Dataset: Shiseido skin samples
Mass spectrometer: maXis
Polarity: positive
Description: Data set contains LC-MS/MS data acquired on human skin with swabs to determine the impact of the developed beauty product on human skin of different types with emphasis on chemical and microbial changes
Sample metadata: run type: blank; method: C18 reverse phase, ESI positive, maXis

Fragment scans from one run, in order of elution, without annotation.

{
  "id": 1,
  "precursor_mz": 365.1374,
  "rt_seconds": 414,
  "msms": [[365.136,100],[342.038,28],[347.218,23],[363.244,20],[281.056,17],[193.944,17],[253.150,16],[223.114,15],[245.035,15],[343.355,15],[227.060,13],[363.373,13],[215.057,12],[363.290,11],[302.812,10],[211.956,10],[245.074,8],[303.040,3]]
}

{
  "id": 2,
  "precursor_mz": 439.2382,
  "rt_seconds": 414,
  "msms": [[337.209,100],[393.238,88],[338.217,72],[416.875,32],[257.876,30],[339.213,29],[400.036,29],[151.014,28],[373.172,28],[319.203,27],[399.359,25],[342.894,25],[247.094,24],[133.031,24],[394.234,23],[356.219,21],[432.319,21],[412.946,21],[377.200,21],[209.053,21],[189.115,20],[437.267,20],[171.095,19],[337.304,19],[435.138,19],[421.327,18],[350.865,17],[335.260,15],[173.129,14],[437.332,14],[257.095,14],[355.221,14],[339.254,13],[375.969,12],[335.181,11],[292.206,9]]
}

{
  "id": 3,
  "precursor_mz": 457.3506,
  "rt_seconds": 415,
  "msms": [[457.349,100],[247.108,14],[157.928,13],[381.391,12],[297.827,12],[432.339,11],[167.149,10],[407.362,10],[350.874,9],[178.126,8],[417.684,8],[291.089,8],[226.173,8],[254.856,8],[369.369,8],[283.908,7],[284.151,7],[396.819,7],[290.935,7],[365.798,7],[125.051,7],[343.134,6],[381.227,6],[349.166,6],[380.928,6],[415.170,6],[329.883,6],[405.190,6],[401.192,5],[299.038,5],[429.291,4],[455.782,3],[351.985,2],[305.208,2],[455.843,2],[230.041,2]]
}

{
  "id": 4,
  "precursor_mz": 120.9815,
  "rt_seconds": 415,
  "msms": [[84.959,100],[120.980,30],[102.970,20]]
}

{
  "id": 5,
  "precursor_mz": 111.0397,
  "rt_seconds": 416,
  "msms": [[88.022,100],[97.029,61]]
}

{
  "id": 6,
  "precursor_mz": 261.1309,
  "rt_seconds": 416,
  "msms": [[261.130,100],[238.925,9],[202.119,8],[173.142,8],[259.149,6]]
}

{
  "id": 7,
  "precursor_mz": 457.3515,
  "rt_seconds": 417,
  "msms": [[457.349,100],[447.163,12],[400.189,9],[340.392,8],[454.777,8],[204.096,8],[428.841,7],[321.195,7],[143.108,7],[194.082,7],[448.235,7],[400.155,7],[147.116,6],[303.201,6],[241.145,6],[423.349,6],[196.971,5],[363.147,5],[439.363,5],[271.204,5],[350.865,5],[212.923,5],[395.373,5],[194.056,5],[365.160,5],[453.330,5],[324.190,5],[372.812,5],[396.296,4],[168.989,4],[369.191,4],[306.931,4],[355.359,4],[258.167,3],[272.151,3],[376.262,2]]
}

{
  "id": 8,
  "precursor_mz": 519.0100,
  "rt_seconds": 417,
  "msms": [[507.488,100],[498.493,93],[508.012,57],[168.976,47],[509.014,44],[125.100,43],[451.997,40],[517.349,38],[487.087,35],[451.513,33],[480.834,33],[517.265,32],[99.995,31],[511.678,31],[310.205,30],[482.823,30],[437.219,29],[490.813,28],[276.194,27],[271.902,27],[396.483,26],[136.934,25],[395.891,25],[280.899,24],[290.898,24],[436.802,24],[151.076,23],[299.197,22],[511.038,22],[512.038,20],[512.522,20],[406.846,19],[396.984,18],[358.018,17],[423.197,16],[369.715,15]]
}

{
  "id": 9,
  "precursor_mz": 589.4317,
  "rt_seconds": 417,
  "msms": [[589.433,100],[421.294,29],[576.762,27],[587.411,25],[438.195,24],[308.884,22],[575.065,22],[320.215,22],[578.128,21],[85.101,21],[395.148,21],[587.799,21],[409.352,21],[543.285,21],[228.117,20],[482.808,19],[171.120,19],[483.250,19],[389.774,18],[244.211,18],[301.174,17],[283.049,17],[349.924,16],[225.044,16],[510.813,16],[243.008,16],[434.224,15],[195.116,14],[235.051,13],[586.355,13],[506.334,13],[224.270,12],[315.184,11],[342.745,11],[482.939,6],[136.958,5]]
}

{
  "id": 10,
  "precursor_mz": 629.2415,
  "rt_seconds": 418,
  "msms": [[409.123,100],[425.830,79],[331.888,79],[191.107,72],[448.172,72],[626.417,70],[229.042,63],[195.126,61],[598.347,61],[133.085,53],[334.901,52],[626.872,51],[538.984,48],[457.338,47],[450.219,47],[306.125,46],[526.218,44],[326.203,43],[320.185,41],[391.209,39],[476.269,39],[507.189,39],[613.484,39],[308.140,38],[491.593,37],[279.076,36],[610.746,36],[623.685,35],[179.104,34],[249.063,34],[235.038,33],[323.240,32],[591.357,30],[338.135,30],[325.291,29],[627.288,29]]
}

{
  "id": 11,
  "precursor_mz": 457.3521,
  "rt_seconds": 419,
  "msms": [[457.349,100],[447.277,11],[261.070,9],[161.134,9],[109.062,9],[384.951,9],[413.136,9],[193.943,8],[298.695,8],[265.142,8],[455.254,8],[359.862,8],[441.140,7],[191.068,7],[322.887,7],[368.888,7],[266.957,6],[351.364,6],[433.336,6],[245.070,6],[380.851,6],[423.303,6],[174.027,6],[353.193,6],[322.162,6],[393.424,5],[299.182,4],[301.089,3],[127.882,2],[267.949,2],[353.818,2],[408.655,2],[303.182,1]]
}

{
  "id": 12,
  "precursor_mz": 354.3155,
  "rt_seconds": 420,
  "msms": [[331.303,100],[303.181,42],[283.184,39],[165.094,31],[163.023,29],[288.922,26],[223.028,26],[349.320,25],[333.212,23],[320.868,23],[98.976,22],[153.092,21],[263.083,21],[309.896,21],[269.222,21],[338.908,20],[230.940,19],[337.144,18],[338.868,17],[271.239,16],[232.843,11]]
}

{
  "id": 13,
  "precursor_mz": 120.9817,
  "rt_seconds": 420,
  "msms": [[84.960,100],[120.980,53],[102.969,41]]
}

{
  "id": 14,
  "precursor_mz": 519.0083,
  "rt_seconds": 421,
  "msms": [[507.500,100],[498.496,59],[420.889,41],[248.920,41],[507.982,38],[472.794,37],[486.308,37],[490.518,37],[498.434,36],[501.299,34],[428.826,33],[509.993,33],[438.768,33],[182.125,32],[354.873,32],[467.781,31],[376.823,30],[101.057,29],[517.369,29],[333.194,28],[435.353,27],[440.977,26],[239.094,25],[433.943,25],[483.302,25],[502.819,25],[395.487,24],[143.110,24],[349.178,24],[259.081,24],[511.023,24],[207.141,23],[495.965,23],[506.817,21],[454.942,20],[384.847,19]]
}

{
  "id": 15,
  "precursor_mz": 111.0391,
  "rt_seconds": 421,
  "msms": [[90.526,100],[88.023,92],[108.540,44],[99.531,43],[98.027,35],[89.020,31],[90.573,27],[100.514,26],[92.729,7],[83.379,6],[91.763,4]]
}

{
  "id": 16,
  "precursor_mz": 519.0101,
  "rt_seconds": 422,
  "msms": [[507.504,100],[517.324,38],[498.485,32],[442.938,29],[505.455,28],[157.106,28],[483.578,27],[480.890,26],[225.109,25],[102.079,22],[433.940,18],[321.929,17],[498.997,17],[489.671,16],[402.277,15],[500.812,15],[377.310,14],[473.268,14],[442.847,14],[510.820,14],[484.808,13],[342.915,12],[517.402,12],[515.386,12],[458.277,8],[457.307,7],[424.976,5],[94.957,5]]
}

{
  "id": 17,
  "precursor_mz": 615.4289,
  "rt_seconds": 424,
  "msms": [[615.427,100],[178.076,11],[150.136,9],[243.183,8],[353.392,8],[559.792,8],[564.750,8],[301.103,7],[537.302,7],[396.789,7],[391.851,7],[562.243,7],[426.310,7],[171.099,7],[123.118,7],[602.313,7],[379.347,7],[566.774,6],[297.319,6],[449.347,6],[227.201,6],[287.078,6],[255.139,6],[548.778,6],[333.257,6],[395.360,6],[513.356,5],[561.949,5],[317.171,5],[613.244,5],[570.996,5],[613.412,5],[379.059,4],[523.293,4],[418.878,3],[288.129,3]]
}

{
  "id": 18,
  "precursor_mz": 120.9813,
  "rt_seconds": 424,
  "msms": [[84.960,100],[120.980,62],[102.964,45],[101.114,4]]
}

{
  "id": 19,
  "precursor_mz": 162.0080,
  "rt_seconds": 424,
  "msms": [[143.996,100],[162.009,89],[102.970,32],[88.953,15]]
}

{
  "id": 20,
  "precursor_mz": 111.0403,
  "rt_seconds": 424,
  "msms": [[91.027,100],[92.937,83],[97.032,66],[99.874,11]]
}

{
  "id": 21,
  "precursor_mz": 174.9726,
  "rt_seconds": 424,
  "msms": [[174.971,100],[134.943,21],[138.969,20],[162.976,19],[148.048,17],[157.965,14],[141.047,6]]
}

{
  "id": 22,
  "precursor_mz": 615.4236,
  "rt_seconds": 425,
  "msms": [[615.425,100],[436.336,33],[231.213,27],[129.059,26],[269.222,26],[444.822,25],[365.811,23],[318.848,21],[601.522,20],[612.389,20],[472.801,20],[356.869,19],[461.324,19],[315.844,18],[197.049,18],[613.417,17],[283.139,17],[590.518,16],[598.830,16],[371.251,15],[433.110,15],[193.123,15],[334.207,15],[444.696,15],[341.044,14],[527.303,13],[267.086,13],[153.053,12],[581.474,12],[265.072,12],[310.039,12],[405.320,12],[556.376,10],[499.265,9],[429.794,8],[345.240,7]]
}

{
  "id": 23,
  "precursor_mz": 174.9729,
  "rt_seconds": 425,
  "msms": [[174.973,100],[156.959,23],[157.969,21],[156.101,6]]
}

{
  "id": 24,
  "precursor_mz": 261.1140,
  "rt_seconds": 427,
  "msms": [[193.037,100],[145.048,80],[259.133,73],[218.129,64],[202.034,57]]
}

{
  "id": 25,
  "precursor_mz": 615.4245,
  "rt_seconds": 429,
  "msms": [[615.418,100],[468.828,7],[277.884,7],[372.193,6],[278.197,6],[511.929,6],[564.277,6],[411.912,5],[542.747,5],[277.091,5],[310.906,5],[247.237,5],[613.399,4],[159.119,4],[598.451,4],[476.771,4],[449.211,4],[396.997,3],[445.213,3],[403.273,3],[599.204,3],[325.209,3],[474.068,3],[227.130,3],[325.175,2],[452.823,2],[552.746,2],[337.198,2],[437.341,1],[473.235,1],[84.999,1],[474.774,1],[397.823,1],[528.628,1],[383.456,1]]
}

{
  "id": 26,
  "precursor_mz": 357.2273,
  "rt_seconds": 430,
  "msms": [[219.017,100],[158.994,82],[177.005,43],[105.071,41],[223.034,37],[327.209,33],[241.921,29],[145.102,29],[159.120,26],[98.975,26],[237.026,26],[117.998,25],[219.050,25],[173.125,24],[96.091,24],[355.257,23],[145.022,23],[257.192,23],[159.164,22],[253.906,22],[116.992,21],[228.180,21],[254.912,20],[338.359,19],[189.129,19],[338.901,19],[324.187,18],[155.179,17],[290.901,17],[283.246,17],[288.288,17],[107.083,17],[338.868,17],[157.103,16],[201.008,16],[254.866,15]]
}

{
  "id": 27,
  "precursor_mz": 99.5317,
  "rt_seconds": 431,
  "msms": [[79.019,100],[88.025,55],[87.004,35],[97.023,22]]
}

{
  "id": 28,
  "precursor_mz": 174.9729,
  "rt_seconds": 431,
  "msms": [[174.974,100],[156.963,57],[144.049,35]]
}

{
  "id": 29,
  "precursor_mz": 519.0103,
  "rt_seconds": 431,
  "msms": [[507.496,100],[517.351,65],[491.686,40],[106.074,31],[469.988,27],[266.120,26],[404.796,25],[163.069,24],[247.931,24],[454.805,24],[432.499,23],[500.983,23],[416.205,23],[378.158,22],[320.908,22],[293.331,21],[454.948,21],[490.801,21],[516.383,21],[229.921,20],[175.024,20],[261.077,19],[248.996,19],[460.832,19],[516.495,18],[343.239,17],[233.104,17],[433.200,17],[292.154,17],[497.364,14],[287.968,12],[334.858,12],[493.276,12],[481.388,10],[452.001,8],[363.411,6]]
}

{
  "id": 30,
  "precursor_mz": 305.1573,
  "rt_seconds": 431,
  "msms": [[305.158,100],[270.925,22],[303.130,19],[149.054,15],[247.087,15],[303.328,5]]
}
